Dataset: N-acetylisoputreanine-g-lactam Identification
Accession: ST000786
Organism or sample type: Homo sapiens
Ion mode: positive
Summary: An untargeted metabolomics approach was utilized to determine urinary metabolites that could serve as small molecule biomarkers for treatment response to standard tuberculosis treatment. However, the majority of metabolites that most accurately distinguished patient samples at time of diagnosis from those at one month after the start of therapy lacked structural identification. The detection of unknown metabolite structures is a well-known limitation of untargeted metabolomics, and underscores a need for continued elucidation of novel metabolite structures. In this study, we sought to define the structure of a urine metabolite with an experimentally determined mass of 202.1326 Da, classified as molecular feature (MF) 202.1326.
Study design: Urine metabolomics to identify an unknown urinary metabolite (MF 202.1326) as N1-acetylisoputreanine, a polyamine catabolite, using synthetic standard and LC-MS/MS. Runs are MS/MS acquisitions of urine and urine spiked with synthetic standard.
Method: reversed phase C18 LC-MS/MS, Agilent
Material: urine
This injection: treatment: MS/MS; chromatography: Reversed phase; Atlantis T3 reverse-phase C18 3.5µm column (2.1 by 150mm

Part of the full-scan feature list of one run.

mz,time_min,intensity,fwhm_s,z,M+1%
330.171,21.11,1.5e5,9,1,18
217.157,21.12,7.6e4,9,-,-
195.068,21.21,8.1e4,8,-,-
338.139,21.25,7.5e4,11,1,21
192.069,21.31,8.7e5,9,1,11
146.062,21.31,1.4e5,9,1,12
281.117,21.48,2.0e5,9,1,17
330.196,21.61,2.8e5,9,1,18
302.201,21.63,2.0e5,9,1,18
287.119,21.63,1.4e5,7,1,17
326.054,21.63,1.0e5,5,1,16
100.113,21.64,6.7e5,187,-,-
202.051,21.65,3.7e5,18,1,10
337.181,21.65,1.4e5,6,-,-
402.145,21.65,1.0e5,7,1,24
375.181,21.67,8.0e4,11,-,-
152.073,21.72,9.0e4,16,1,12
180.070,21.73,1.7e7,17,1,14
105.035,21.73,5.3e6,16,1,8
180.311,21.73,4.4e5,14,1,18
77.039,21.73,4.3e5,15,1,7
359.130,21.73,3.9e5,13,1,21
162.057,21.73,2.7e5,17,1,10
180.471,21.73,2.2e5,14,-,-
180.348,21.74,3.8e5,14,-,-
180.509,21.74,1.9e5,14,-,-
313.091,21.75,1.6e6,11,1,16
134.062,21.77,1.3e5,24,1,10
295.133,22.00,2.8e5,9,1,16
430.098,22.02,1.9e5,8,1,20
163.102,22.02,8.2e4,10,2,23
325.197,22.03,1.1e6,11,1,24
263.142,22.06,8.7e4,8,-,-
275.164,22.08,1.5e5,7,1,15
257.153,22.08,9.0e4,7,1,16
319.171,22.10,5.7e5,7,1,20
247.112,22.19,2.7e5,13,-,-
136.077,22.19,9.2e4,14,1,11
265.124,22.20,1.4e7,14,1,19
130.052,22.20,1.4e6,13,1,6
248.097,22.20,6.4e5,13,1,14
265.460,22.20,3.1e5,9,-,-
147.078,22.20,1.9e5,13,1,7
265.608,22.20,1.8e5,13,-,-
129.067,22.20,1.6e5,13,-,-
529.238,22.20,1.5e5,11,1,30
266.329,22.20,1.4e5,12,-,-
91.055,22.20,1.3e5,13,1,8
84.045,22.20,9.8e4,13,1,6
551.220,22.21,1.7e5,14,1,30
364.229,22.23,2.0e5,17,1,24
287.105,22.26,1.5e5,18,1,15
246.174,22.33,1.5e5,8,-,-
413.149,22.35,5.5e5,9,1,19
281.103,22.35,1.2e5,9,1,12
213.126,22.40,2.3e5,8,1,12
318.231,22.55,7.5e4,9,1,18
390.145,22.56,7.7e4,10,1,20
243.139,22.57,1.0e6,10,1,13
272.190,22.61,3.2e5,9,1,15
328.216,22.69,1.1e5,11,1,21
341.191,22.81,2.9e5,8,1,25
332.212,22.88,3.0e5,9,1,18
303.106,22.89,9.5e4,9,-,-
182.084,22.96,3.7e5,9,1,11
107.050,22.96,1.1e5,9,1,9
276.130,22.99,8.8e4,8,1,16
338.092,23.04,2.2e5,9,1,18
327.211,23.07,1.2e5,11,-,-
224.059,23.12,1.0e5,9,1,12
194.083,23.14,1.1e5,9,1,14
147.047,23.14,7.8e4,8,1,12
206.047,23.16,8.5e4,9,-,-
143.072,23.26,1.7e5,9,-,-
161.083,23.26,1.1e5,8,-,-
190.053,23.30,6.5e5,11,1,11
332.212,23.30,1.4e5,9,1,19
304.135,23.32,1.3e6,10,1,18
243.138,23.32,8.6e5,12,1,13
130.061,23.32,1.3e5,11,-,-
263.108,23.41,5.3e5,9,1,15
143.072,23.54,2.0e5,9,-,-
161.083,23.55,1.3e5,9,1,10
302.200,23.61,1.6e5,14,1,18
254.064,23.78,1.0e6,9,1,13
162.057,23.79,3.0e5,9,1,10
338.092,23.79,7.8e4,9,1,19
334.097,23.84,1.1e5,12,1,20
369.135,23.84,8.2e4,11,1,20
275.110,23.86,9.1e4,12,1,17
340.107,23.89,7.9e4,9,-,-
327.081,23.90,1.3e5,9,-,-
366.118,23.94,1.7e5,9,1,19
289.144,23.96,1.4e5,9,1,15
177.057,23.97,2.2e5,8,1,10
252.091,23.97,1.7e5,8,1,14
344.227,23.99,7.8e4,8,1,23
304.218,24.07,8.3e5,9,1,17
279.139,24.11,1.8e5,9,1,17
243.142,24.12,2.1e5,7,1,13
272.190,24.14,1.2e5,9,1,18
427.164,24.21,9.3e4,8,1,20
278.146,24.25,8.7e4,8,-,-
342.233,24.30,4.8e5,8,1,20
210.079,24.31,1.8e5,8,-,-
135.046,24.31,7.7e4,9,-,-
344.214,24.33,2.9e5,9,1,19
266.107,24.36,2.2e5,9,-,-
369.136,24.37,6.4e5,11,1,18
176.073,24.37,3.0e5,9,1,12
352.109,24.37,7.8e4,23,1,20
311.087,24.40,1.1e6,10,1,15
245.152,24.43,7.7e4,9,1,14
194.084,24.47,1.6e5,9,1,13
174.115,24.58,1.7e5,9,1,10
334.098,24.63,1.6e5,11,1,19
261.120,24.71,1.4e5,10,1,18
184.100,24.73,4.1e5,8,-,-
109.066,24.73,1.5e5,9,1,10
196.063,24.76,7.6e4,9,-,-
302.128,24.80,2.0e5,10,1,16
346.155,24.82,1.4e5,11,1,18
135.082,24.82,9.1e4,11,1,12
267.135,24.83,7.9e4,11,-,-
245.154,24.84,1.7e6,9,1,13
130.052,24.84,1.2e5,9,-,-
274.205,24.87,1.7e5,15,1,17
304.216,24.88,1.5e5,9,1,16
330.232,24.89,8.9e4,15,1,20
172.099,24.93,1.0e5,9,-,-
328.217,25.04,3.7e5,9,1,19
201.115,25.07,9.7e4,14,1,15
297.149,25.16,1.0e5,9,1,17
174.115,25.19,8.2e4,9,1,13
433.243,25.35,1.4e5,9,1,25
346.228,25.39,3.9e5,9,1,19
332.249,25.39,2.4e5,10,1,19
155.072,25.54,2.1e5,9,1,9
173.083,25.54,9.0e4,13,-,-
283.127,25.56,9.4e4,7,1,15
186.116,25.57,7.4e5,9,1,11
261.137,25.57,9.3e4,9,1,14
174.114,25.60,9.5e4,9,1,13
344.249,25.65,3.9e5,9,1,19
286.207,25.66,6.6e5,10,1,16
194.084,25.87,1.2e5,9,-,-
438.241,25.98,1.4e5,9,1,24
203.131,26.02,5.7e5,9,1,11
167.109,26.02,4.3e5,9,1,11
225.113,26.02,2.6e5,7,1,11
185.120,26.02,2.0e5,9,-,-
149.098,26.02,1.1e5,9,1,11
328.217,26.06,1.5e5,9,1,20
174.115,26.08,1.6e5,9,1,11
286.205,26.11,1.3e5,9,-,-
266.106,26.11,8.8e4,8,-,-
206.083,26.19,1.0e5,8,-,-
257.154,26.22,1.2e6,9,1,14
330.232,26.29,1.1e5,9,1,21
296.076,26.42,2.5e6,9,1,15
247.113,26.44,6.3e5,9,1,14
130.066,26.44,8.3e4,10,-,-
267.138,26.45,1.7e5,9,1,16
220.063,26.52,8.4e4,11,-,-
220.140,26.68,2.6e5,9,1,12
392.161,26.68,1.3e5,9,1,19
288.221,26.68,1.3e5,10,-,-
203.118,26.69,1.2e5,8,-,-
332.246,26.71,9.8e4,11,1,21
304.162,26.75,9.6e4,8,1,19
199.100,26.75,7.9e4,10,1,12
157.088,26.76,3.5e5,7,1,9
175.099,26.76,2.4e5,7,1,9
445.168,26.78,2.9e5,9,1,24
219.126,26.79,1.3e5,7,-,-
353.098,26.81,6.6e5,9,1,17
330.234,26.82,8.5e5,13,1,19
374.259,26.83,1.5e5,9,1,21
245.097,26.86,2.4e6,9,1,15
170.063,26.86,1.6e6,11,1,12
489.185,26.86,2.8e5,8,1,29
308.190,27.00,1.8e5,8,1,20
312.221,27.05,2.2e5,9,1,19
239.143,27.07,1.6e5,9,1,15
310.207,27.11,4.2e5,11,1,18
269.153,27.11,1.6e5,9,1,16
169.089,27.15,1.7e5,9,-,-
206.085,27.18,4.8e5,8,1,13
131.051,27.18,3.7e5,9,1,9
288.221,27.33,1.1e5,14,-,-
300.223,27.42,1.7e6,12,1,18
176.073,27.45,8.4e5,8,1,11
130.067,27.46,1.6e5,9,-,-
330.232,27.53,1.4e5,9,-,-
479.199,27.64,1.4e5,9,1,26
285.153,27.64,9.4e4,9,1,22
250.122,27.68,1.3e5,11,-,-
259.169,27.78,4.2e5,9,1,14
310.207,27.79,5.3e5,9,1,19
181.089,27.86,8.8e5,9,1,11
